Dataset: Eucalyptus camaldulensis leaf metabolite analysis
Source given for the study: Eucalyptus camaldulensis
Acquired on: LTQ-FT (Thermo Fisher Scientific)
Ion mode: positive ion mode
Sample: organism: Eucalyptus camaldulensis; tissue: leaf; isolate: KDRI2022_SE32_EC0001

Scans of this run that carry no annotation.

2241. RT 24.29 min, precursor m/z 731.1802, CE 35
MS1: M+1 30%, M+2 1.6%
++++, 70-100%: 377.090.

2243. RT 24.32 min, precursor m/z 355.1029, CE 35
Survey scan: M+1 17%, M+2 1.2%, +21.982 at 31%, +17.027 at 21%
++++, 70-100%: 163.043. +++, 30-70%: 337.086. ++, 10-30%: 235.151, 259.171, 289.070, 301.092. +, 0-10%: 145.091, 319.140.

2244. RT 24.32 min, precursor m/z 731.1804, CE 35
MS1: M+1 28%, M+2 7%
++++, 70-100%: 377.109. +, 0-10%: 611.058.

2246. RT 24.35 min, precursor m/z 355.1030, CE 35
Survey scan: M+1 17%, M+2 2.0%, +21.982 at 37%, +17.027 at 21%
++++, 70-100%: 163.049. +++, 30-70%: 337.077. ++, 10-30%: 235.076, 259.078, 289.058. +, 0-10%: 145.097, 301.159, 319.053.

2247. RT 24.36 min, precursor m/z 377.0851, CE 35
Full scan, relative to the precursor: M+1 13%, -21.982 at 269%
++++, 70-100%: 308.973, 359.104. +++, 30-70%: 215.121. ++, 10-30%: 185.087, 307.980. +, 0-10%: 179.106, 197.111, 331.156, 341.180.

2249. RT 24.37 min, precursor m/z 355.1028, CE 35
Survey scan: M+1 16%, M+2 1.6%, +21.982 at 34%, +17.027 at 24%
++++, 70-100%: 163.060. +++, 30-70%: 337.061. ++, 10-30%: 235.081, 259.106, 289.040, 301.051. +, 0-10%: 145.040, 319.075.

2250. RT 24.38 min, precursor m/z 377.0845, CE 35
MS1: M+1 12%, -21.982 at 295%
++++, 70-100%: 308.989, 359.099. +++, 30-70%: 215.115, 308.064. ++, 10-30%: 185.048. +, 0-10%: 179.089, 197.117, 331.084, 341.107.

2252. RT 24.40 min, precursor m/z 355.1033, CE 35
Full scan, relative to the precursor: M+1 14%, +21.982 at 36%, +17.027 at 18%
++++, 70-100%: 163.058. +++, 30-70%: 337.093. ++, 10-30%: 235.071, 259.100, 289.059, 301.087. +, 0-10%: 145.041, 319.056.

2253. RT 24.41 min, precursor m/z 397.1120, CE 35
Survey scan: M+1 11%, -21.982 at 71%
++++, 70-100%: 355.209. +++, 30-70%: 236.262, 295.007, 316.238, 365.311. ++, 10-30%: 174.070, 231.191, 307.747, 337.137, 353.157, 375.724, 379.304. +, 0-10%: 142.082, 160.804, 193.160, 213.955, 215.266, 224.162, 226.052, 227.251, 235.123, 245.113, 255.060, 265.054, 271.014, 294.205, 308.765, 311.240, 345.754, 351.213, 360.231, 366.154, 367.045, 368.131, 376.409, 388.385.

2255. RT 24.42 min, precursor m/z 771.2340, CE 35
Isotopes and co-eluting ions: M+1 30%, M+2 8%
++++, 70-100%: 397.148.

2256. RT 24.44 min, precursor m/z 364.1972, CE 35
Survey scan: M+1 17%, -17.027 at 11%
++++, 70-100%: 185.005. ++, 10-30%: 167.064. +, 0-10%: 109.098, 346.844.

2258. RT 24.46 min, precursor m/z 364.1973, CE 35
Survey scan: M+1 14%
++++, 70-100%: 184.996. ++, 10-30%: 167.181. +, 0-10%: 109.067, 346.748.

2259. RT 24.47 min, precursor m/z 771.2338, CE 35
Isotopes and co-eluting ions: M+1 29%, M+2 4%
++++, 70-100%: 397.138.

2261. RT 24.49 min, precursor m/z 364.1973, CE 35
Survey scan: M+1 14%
++++, 70-100%: 184.998. ++, 10-30%: 167.147. +, 0-10%: 346.777.

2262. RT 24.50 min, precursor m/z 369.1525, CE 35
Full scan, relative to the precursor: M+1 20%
++++, 70-100%: 207.082. +++, 30-70%: 185.038. +, 0-10%: 208.034, 288.141, 351.137.

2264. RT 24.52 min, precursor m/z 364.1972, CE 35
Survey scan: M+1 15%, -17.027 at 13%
++++, 70-100%: 185.032. ++, 10-30%: 167.069. +, 0-10%: 109.085, 346.708.

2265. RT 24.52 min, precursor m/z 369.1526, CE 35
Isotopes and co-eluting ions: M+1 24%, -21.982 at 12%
++++, 70-100%: 207.164. +++, 30-70%: 185.123. +, 0-10%: 351.169.

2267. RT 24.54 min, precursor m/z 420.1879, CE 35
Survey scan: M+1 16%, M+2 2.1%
++++, 70-100%: 295.032. +++, 30-70%: 222.993, 258.926, 270.839. ++, 10-30%: 240.972, 252.873, 258.319. +, 0-10%: 133.091, 145.119, 150.154, 161.049, 175.035, 205.002, 217.030, 234.932, 240.155, 276.931, 288.202, 401.913.

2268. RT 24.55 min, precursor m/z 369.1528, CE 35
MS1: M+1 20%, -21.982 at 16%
++++, 70-100%: 207.165. +++, 30-70%: 185.080. +, 0-10%: 208.179, 288.112, 311.387, 341.256, 351.209, 352.220.

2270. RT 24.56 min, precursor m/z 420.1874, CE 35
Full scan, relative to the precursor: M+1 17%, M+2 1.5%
++++, 70-100%: 294.966. +++, 30-70%: 223.177, 258.883. ++, 10-30%: 240.967, 258.116, 270.899, 294.331. +, 0-10%: 127.086, 133.061, 145.066, 149.973, 175.176, 205.024, 217.051, 235.087, 240.196, 253.047, 270.294, 277.131, 287.196, 288.161.

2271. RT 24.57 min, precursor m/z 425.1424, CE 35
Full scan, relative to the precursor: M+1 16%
++++, 70-100%: 293.219. ++, 10-30%: 275.161, 317.198, 335.182. +, 0-10%: 244.994, 259.209, 331.774, 333.196, 337.144, 342.092, 359.675, 365.232, 377.346, 389.240, 395.181, 397.057, 407.257.

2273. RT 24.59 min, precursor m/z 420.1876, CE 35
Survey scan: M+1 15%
++++, 70-100%: 294.962. +++, 30-70%: 223.025, 258.852. ++, 10-30%: 240.991, 252.939, 270.983, 294.346, 402.707. +, 0-10%: 127.137, 133.072, 145.077, 150.075, 161.044, 175.150, 205.098, 217.111, 235.055, 240.269, 258.051, 270.223, 277.028, 288.169, 401.806.

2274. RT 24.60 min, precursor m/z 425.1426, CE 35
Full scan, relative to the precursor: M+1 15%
++++, 70-100%: 293.226. ++, 10-30%: 317.219, 335.270. +, 0-10%: 259.122, 263.306, 275.115, 333.098, 344.243, 365.204, 377.238, 395.324, 407.172.

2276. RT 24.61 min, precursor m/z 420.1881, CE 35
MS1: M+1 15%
++++, 70-100%: 294.981. +++, 30-70%: 223.100, 258.980. ++, 10-30%: 240.807, 252.983, 258.118, 270.943. +, 0-10%: 127.079, 133.066, 145.034, 150.136, 160.967, 175.116, 205.092, 217.027, 235.129, 239.935, 270.172, 277.098, 288.021, 401.740.

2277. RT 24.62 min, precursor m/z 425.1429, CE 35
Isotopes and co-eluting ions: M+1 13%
++++, 70-100%: 293.176. ++, 10-30%: 275.206, 317.173, 335.153. +, 0-10%: 263.193, 333.137, 344.282, 357.127, 365.152, 377.163, 395.022, 407.152.

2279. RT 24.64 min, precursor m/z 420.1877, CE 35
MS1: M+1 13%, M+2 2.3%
++++, 70-100%: 294.964. +++, 30-70%: 223.072, 258.959. ++, 10-30%: 240.819, 270.851. +, 0-10%: 133.042, 145.124, 150.078, 175.137, 205.134, 217.153, 234.985, 240.106, 252.955, 258.198, 277.101, 287.980, 401.392.

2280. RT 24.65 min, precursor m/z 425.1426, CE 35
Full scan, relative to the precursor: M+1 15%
++++, 70-100%: 293.202. ++, 10-30%: 275.091, 317.206, 335.185, 407.156. +, 0-10%: 259.130, 263.225, 333.189, 359.150, 365.266, 377.149, 415.963.

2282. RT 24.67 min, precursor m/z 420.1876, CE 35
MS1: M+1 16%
++++, 70-100%: 294.907. +++, 30-70%: 223.060, 258.924. ++, 10-30%: 252.856, 258.293, 270.990, 402.836. +, 0-10%: 133.094, 145.043, 150.016, 160.935, 174.985, 205.096, 217.020, 235.052, 241.142, 277.028, 288.093, 402.040.

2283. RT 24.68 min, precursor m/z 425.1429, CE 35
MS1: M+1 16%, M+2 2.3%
++++, 70-100%: 293.091. ++, 10-30%: 317.164, 335.117, 407.118. +, 0-10%: 245.122, 259.117, 263.205, 275.175, 290.183, 294.135, 333.080, 357.269, 360.257, 365.194, 377.086, 379.138, 389.115, 415.835.

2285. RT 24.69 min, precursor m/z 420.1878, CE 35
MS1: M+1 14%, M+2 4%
++++, 70-100%: 294.888. +++, 30-70%: 223.082, 259.016. ++, 10-30%: 240.978, 252.810, 270.995, 402.779. +, 0-10%: 127.008, 133.071, 145.124, 150.111, 160.967, 175.108, 204.976, 216.899, 235.109, 240.177, 258.085, 270.244, 273.159, 276.928, 288.236, 374.228, 402.118.

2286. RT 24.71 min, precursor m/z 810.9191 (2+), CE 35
++++, 70-100%: 736.546. +++, 30-70%: 679.814. ++, 10-30%: 666.059, 680.465, 722.642, 788.079, 1164.559. +, 0-10%: 308.258, 538.459, 723.534, 728.179, 737.468, 788.906, 792.787, 793.578, 801.615, 994.453, 995.496, 1065.464, 1066.501, 1165.549, 1166.607, 1221.519, 1222.628.

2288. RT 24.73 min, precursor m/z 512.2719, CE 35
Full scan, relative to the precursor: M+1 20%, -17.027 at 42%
++++, 70-100%: 317.071, 318.096. ++, 10-30%: 494.119. +, 0-10%: 347.093, 350.198, 431.150, 466.155, 467.451, 468.218, 476.205, 495.163.

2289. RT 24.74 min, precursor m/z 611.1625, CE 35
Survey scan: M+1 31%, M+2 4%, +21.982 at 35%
++++, 70-100%: 449.191. +++, 30-70%: 397.333, 398.290, 448.353. ++, 10-30%: 287.114, 437.181, 450.190, 578.257. +, 0-10%: 195.111, 196.174, 236.147, 237.181, 365.256, 366.222, 367.207, 368.224, 369.203, 399.271, 436.174, 579.354, 592.421, 593.263.

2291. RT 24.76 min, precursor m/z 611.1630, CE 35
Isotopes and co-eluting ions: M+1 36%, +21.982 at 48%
++++, 70-100%: 449.160. +++, 30-70%: 398.230, 448.318. ++, 10-30%: 287.101, 397.208, 399.328, 450.303, 578.256. +, 0-10%: 195.069, 196.144, 236.128, 237.220, 365.236, 366.199, 368.247, 369.208, 436.280, 437.271, 579.277, 592.334, 593.363.

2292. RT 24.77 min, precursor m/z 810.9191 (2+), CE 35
++++, 70-100%: 736.573. +++, 30-70%: 680.056. ++, 10-30%: 788.127, 1164.503. +, 0-10%: 308.314, 456.333, 640.147, 665.840, 666.528, 680.961, 722.388, 723.070, 727.654, 737.476, 788.991, 793.170, 794.036, 801.724, 994.472, 995.543, 1065.527, 1066.597, 1165.562, 1166.551, 1221.555, 1222.604.

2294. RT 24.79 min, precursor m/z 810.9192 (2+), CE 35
++++, 70-100%: 736.365, 737.010. +++, 30-70%: 679.886, 680.506, 788.104, 1164.524. ++, 10-30%: 666.099, 722.373, 723.000, 793.305, 1065.502, 1165.534, 1221.559. +, 0-10%: 308.261, 439.287, 456.201, 538.248, 609.443, 640.169, 666.970, 671.371, 727.385, 727.996, 780.278, 794.127, 801.670, 994.495, 995.473, 1066.497, 1166.638, 1222.613, 1359.704.

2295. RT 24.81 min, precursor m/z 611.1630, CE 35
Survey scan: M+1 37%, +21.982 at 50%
++++, 70-100%: 398.231, 449.203. +++, 30-70%: 397.224, 448.237. ++, 10-30%: 195.044, 399.321, 450.171, 578.265. +, 0-10%: 196.175, 236.170, 237.231, 287.093, 365.247, 366.246, 367.270, 368.269, 369.215, 435.254, 436.228, 437.195, 579.256, 592.284, 593.276.

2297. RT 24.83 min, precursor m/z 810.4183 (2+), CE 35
++++, 70-100%: 736.579. +++, 30-70%: 680.049. ++, 10-30%: 666.109, 722.661, 787.904, 1164.518. +, 0-10%: 308.211, 640.105, 680.957, 727.718, 737.442, 788.593, 793.295, 794.108, 801.414, 994.483, 995.435, 1065.487, 1066.505, 1165.525, 1221.556, 1222.566.

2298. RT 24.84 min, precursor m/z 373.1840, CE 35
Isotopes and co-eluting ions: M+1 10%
++++, 70-100%: 197.045. +++, 30-70%: 211.192, 355.161. ++, 10-30%: 239.184. +, 0-10%: 163.052, 164.976, 185.072, 193.151, 199.091, 203.018, 253.276, 283.137, 292.173, 293.174, 297.207, 311.096, 313.044, 327.213, 329.256, 337.166, 364.170.

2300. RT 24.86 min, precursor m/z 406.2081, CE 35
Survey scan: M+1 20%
++++, 70-100%: 227.102. ++, 10-30%: 388.827. +, 0-10%: 191.101, 209.061, 362.224, 388.175.
